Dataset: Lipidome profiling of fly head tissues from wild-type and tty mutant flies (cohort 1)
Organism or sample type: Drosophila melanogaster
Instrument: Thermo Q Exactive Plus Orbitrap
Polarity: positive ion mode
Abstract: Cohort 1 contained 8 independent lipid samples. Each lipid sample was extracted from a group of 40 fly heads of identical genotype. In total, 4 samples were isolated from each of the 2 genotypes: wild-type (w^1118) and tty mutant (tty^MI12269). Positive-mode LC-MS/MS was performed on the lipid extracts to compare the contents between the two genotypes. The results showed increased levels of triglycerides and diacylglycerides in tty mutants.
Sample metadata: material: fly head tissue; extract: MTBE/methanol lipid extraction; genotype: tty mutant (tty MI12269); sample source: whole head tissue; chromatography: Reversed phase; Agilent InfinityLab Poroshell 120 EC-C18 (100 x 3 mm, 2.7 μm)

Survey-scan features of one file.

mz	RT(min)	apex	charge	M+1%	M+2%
476.191	6.48	7.4e5	1	26	4
459.165	6.49	7.3e5	1	26	4
425.157	6.55	8.6e5	1	24	-
420.201	6.58	5.2e5	1	24	-
477.380	6.61	5.2e6	1	30	4
463.364	6.61	3.2e6	1	29	4
376.259	6.61	2.5e6	1	23	-
393.286	6.61	7.2e6	1	23	3
409.162	6.64	1.3e6	1	26	-
387.180	6.65	1.3e7	1	25	3
404.206	6.65	1.2e7	1	25	3
432.238	6.65	3.1e6	1	26	4
474.285	6.65	2.0e6	1	31	-
488.300	6.65	7.9e5	-	-	-
319.186	6.73	9.4e5	1	17	-
302.160	6.73	6.2e5	1	16	-
337.104	7.38	5.3e5	1	20	-
315.123	7.39	7.3e5	-	-	-
332.149	7.40	5.7e5	1	21	-
458.181	7.43	3.0e6	1	26	4
463.136	7.44	6.8e5	1	25	4
493.375	7.55	7.0e5	1	27	4
392.254	7.56	7.3e5	1	24	-
409.175	7.71	8.2e5	1	20	-
387.193	7.72	5.3e6	1	21	2
404.220	7.72	6.7e5	1	22	2
432.251	7.72	6.4e5	1	24	3
474.298	7.72	6.4e5	1	25	-
488.314	7.72	6.3e5	1	28	5
616.177	7.82	1.0e6	-	-	-
316.321	7.96	1.5e6	-	-	-
313.321	7.99	9.4e5	1	23	-
447.915	8.08	7.9e5	1	11	82
430.888	8.08	2.8e6	-	-	-
432.885	8.08	2.2e6	-	-	-
428.891	8.09	1.5e6	1	11	-
434.882	8.11	9.2e5	1	11	26
796.541	8.14	6.6e5	1	44	14
388.212	8.14	8.1e5	-	-	-
329.153	8.16	5.6e5	1	26	-
360.180	8.17	2.1e6	-	-	-
430.259	8.17	1.7e6	1	27	-
444.274	8.17	8.3e5	1	30	-
752.515	8.18	9.7e5	1	42	-
365.136	8.19	1.4e6	-	-	-
343.154	8.20	4.7e6	1	23	-
372.311	8.21	7.7e5	1	25	-
708.489	8.25	1.1e6	1	43	11
664.463	8.28	1.4e6	1	36	8
620.437	8.37	1.4e6	1	34	9
576.410	8.40	1.2e6	1	32	8
597.303	8.44	5.6e5	1	28	-
308.279	8.46	9.9e5	-	-	-
399.250	8.46	4.5e6	1	22	-
398.326	8.46	1.8e6	1	27	-
532.384	8.47	9.9e5	1	33	-
361.222	8.51	6.8e7	1	20	2
378.248	8.51	2.7e7	1	20	2
448.327	8.51	1.1e7	1	24	4
383.203	8.51	1.0e7	1	19	-
462.342	8.51	6.5e6	1	27	4
406.280	8.51	4.5e6	1	23	-
743.418	8.51	2.6e6	1	37	10
434.311	8.51	1.7e6	1	23	4
500.371	8.51	1.3e6	1	28	-
486.355	8.51	1.1e6	1	24	-
399.178	8.51	9.4e5	1	22	10
522.282	8.52	1.1e6	1	33	-
468.308	8.58	1.5e6	1	26	4
488.358	8.58	7.5e5	-	-	-
426.261	8.70	2.0e6	1	22	3
331.169	8.72	5.4e5	1	27	-
424.342	8.74	2.5e6	1	27	4
476.277	8.79	2.1e6	1	25	4
494.324	8.82	5.4e6	1	28	4
516.306	8.82	5.8e5	1	28	4
312.253	8.88	5.5e5	1	21	-
678.254	8.92	7.5e5	1	40	-
452.277	8.93	1.3e7	1	23	4
474.259	8.93	1.5e6	-	-	-
403.232	8.97	2.4e6	1	22	3
524.298	9.00	8.8e5	-	-	-
400.342	9.01	3.9e6	1	25	3
304.248	9.13	2.4e6	-	-	-
520.340	9.14	7.7e6	1	29	-
542.322	9.14	9.4e5	1	28	5
426.358	9.23	5.7e6	-	-	-
501.278	9.23	7.4e5	-	-	-
478.293	9.26	2.5e7	1	26	4
500.275	9.26	3.0e6	-	-	-
427.361	9.26	1.5e6	1	15	2
336.326	9.41	2.7e6	-	-	-
496.340	9.44	6.0e6	1	28	4
518.322	9.45	7.0e5	1	28	-
337.329	9.45	6.5e5	-	-	-
375.157	9.52	8.7e5	1	23	-
353.175	9.53	1.0e6	-	-	-
454.293	9.56	2.4e7	1	24	3
370.201	9.56	3.8e6	1	24	-
476.275	9.56	2.9e6	1	24	2
529.399	9.62	4.8e6	1	28	5
551.381	9.63	6.1e5	1	27	10
544.337	9.63	5.9e5	1	30	5
522.356	9.65	4.6e6	1	30	5
464.292	9.66	7.9e5	-	-	-
352.321	9.67	2.8e6	1	23	-
450.277	9.68	7.6e5	1	31	3
487.352	9.75	7.4e5	1	28	-
439.426	9.75	5.9e5	-	-	-
480.309	9.76	2.9e7	1	26	4
502.290	9.76	3.6e6	-	-	-
360.232	9.76	1.1e6	1	28	-
959.610	9.76	5.5e5	1	55	-
315.174	9.77	1.4e7	1	25	3
337.156	9.77	9.6e5	-	-	-
503.294	9.81	9.7e5	1	15	3
428.374	9.86	8.2e5	1	27	4
329.269	9.87	5.4e5	-	-	-
353.341	9.97	5.9e5	-	-	-
390.313	10.06	5.6e5	-	-	-
675.261	10.18	7.5e5	-	-	-
654.332	10.19	3.7e7	1	37	8
638.309	10.19	6.9e6	1	21	3
724.410	10.19	5.5e6	1	43	11
659.287	10.19	3.9e6	1	35	7
682.363	10.19	3.4e6	1	40	8
654.833	10.19	9.4e5	1	14	-
656.809	10.19	7.1e5	2	75	-
668.347	10.19	5.2e5	1	43	-
348.232	10.19	1.1e6	-	-	-
738.425	10.20	5.8e6	1	46	10
710.394	10.20	6.1e5	1	48	13
637.305	10.21	1.9e7	-	-	-
524.371	10.31	1.1e6	1	28	5
354.336	10.33	6.9e5	-	-	-
503.457	10.41	1.1e6	1	33	6
440.410	10.42	1.2e6	1	33	5
482.324	10.43	5.5e6	1	28	4
504.306	10.43	1.0e6	-	-	-
541.367	10.54	5.8e5	1	31	5
301.214	10.56	1.2e6	1	21	2
621.311	10.56	6.5e5	1	34	-
313.274	10.56	6.1e5	-	-	-
353.266	10.58	8.5e5	-	-	-
331.284	10.59	1.1e6	1	21	2
315.174	10.62	8.0e5	1	25	2
327.174	10.63	1.1e6	1	28	-
357.300	10.76	5.5e5	1	24	4
468.345	10.87	3.5e6	1	26	4
490.327	10.87	7.2e5	1	27	-
517.367	10.89	6.1e5	1	31	6
408.309	10.93	3.8e6	1	26	3
431.384	10.93	3.5e6	1	26	3
473.431	10.93	3.4e6	1	29	-
487.447	10.93	2.0e6	-	-	-
424.282	10.93	6.8e5	-	-	-
771.646	10.93	5.9e5	1	48	15
488.450	10.95	6.1e5	1	15	-
543.383	11.05	7.7e5	1	30	6
303.230	11.06	2.2e6	1	20	2
637.305	11.06	6.1e5	-	-	-
531.489	11.08	7.9e5	1	36	7
419.237	11.15	1.4e6	1	34	-
519.489	11.15	6.4e5	1	37	7
771.646	11.19	5.5e5	1	51	-
334.310	11.27	1.0e6	-	-	-
986.488	11.33	1.1e6	1	65	24
972.473	11.34	1.5e6	1	67	21
908.353	11.35	1.4e6	1	28	-
930.426	11.35	1.2e6	1	59	20
335.331	11.36	8.4e5	1	24	4
902.395	11.37	8.1e6	1	61	18
406.345	11.37	1.6e6	1	25	31
885.368	11.38	6.5e6	1	57	18
907.349	11.38	2.3e6	-	-	-
389.318	11.38	2.0e6	1	25	31
902.896	11.38	6.1e5	1	25	-
411.300	11.39	8.2e5	1	27	34
310.310	11.41	2.8e6	1	22	-
332.292	11.42	6.0e5	1	25	-
359.315	11.46	1.9e6	1	25	3
432.332	11.46	1.5e6	1	24	-
376.342	11.46	1.1e6	1	22	2
381.297	11.46	1.0e6	1	22	-
341.305	11.46	7.2e5	-	-	-
484.436	11.54	1.2e6	1	31	5
395.331	11.54	9.3e5	1	31	-
872.528	11.59	8.7e5	1	51	-
311.294	11.62	1.5e6	1	22	-
358.308	11.66	1.2e6	-	-	-
353.341	11.66	7.8e5	1	28	-
336.326	11.66	8.5e6	-	-	-
310.274	11.66	2.7e6	1	20	2
337.329	11.69	2.0e6	1	12	-
780.481	11.70	1.3e7	1	50	13
802.462	11.70	2.6e6	1	55	14
381.384	11.70	7.1e5	-	-	-
824.445	11.70	5.3e5	-	-	-
319.299	11.70	5.2e5	-	-	-
848.528	11.73	8.3e5	1	49	16
